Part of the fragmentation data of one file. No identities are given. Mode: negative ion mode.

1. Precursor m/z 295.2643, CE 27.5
ion 59.0139: 1
ion 295.2642: 100

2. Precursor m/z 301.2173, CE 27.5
ion 59.0138: 1
ion 301.2174: 100

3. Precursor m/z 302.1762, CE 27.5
ion 84.0454: 100
ion 166.1236: 55

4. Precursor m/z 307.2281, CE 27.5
ion 59.0138: 2
ion 307.2280: 100

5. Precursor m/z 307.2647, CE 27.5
ion 59.0138: 2
ion 307.2647: 100

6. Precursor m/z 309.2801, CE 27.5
ion 61.9883: 2
ion 96.9598: 2
ion 309.2802: 100

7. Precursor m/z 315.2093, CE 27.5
ion 53.9254: 11
ion 59.0139: 16
ion 61.2071: 11
ion 61.7260: 9
ion 64.3469: 9
ion 71.7417: 11
ion 204.6205: 13
ion 255.2340: 100

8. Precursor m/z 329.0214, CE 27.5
ion 59.0139: 61
ion 117.0042: 9
ion 159.0148: 100
ion 187.0098: 94
ion 201.0256: 14

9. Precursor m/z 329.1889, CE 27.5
ion 50.7221: 36
ion 52.7591: 35
ion 59.0139: 95
ion 64.3493: 47
ion 70.1538: 38
ion 75.2613: 39
ion 89.1359: 42
ion 89.2516: 46
ion 89.4377: 47
ion 109.1539: 43
ion 124.4209: 44
ion 190.2731: 48
ion 277.4899: 51
ion 293.2131: 100

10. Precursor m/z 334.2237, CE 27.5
ion 61.9883: 100

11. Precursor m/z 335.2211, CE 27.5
ion 59.0139: 20
ion 253.2173: 100
ion 335.2207: 20

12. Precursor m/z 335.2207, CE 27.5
ion 59.0139: 18
ion 253.2172: 100
ion 335.2207: 19

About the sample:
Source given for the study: Triticum aestivum
Acquired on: Q Exactive
Dataset: Reference metabolome of Triticum aestivum, several tissues, redundant spectra removed
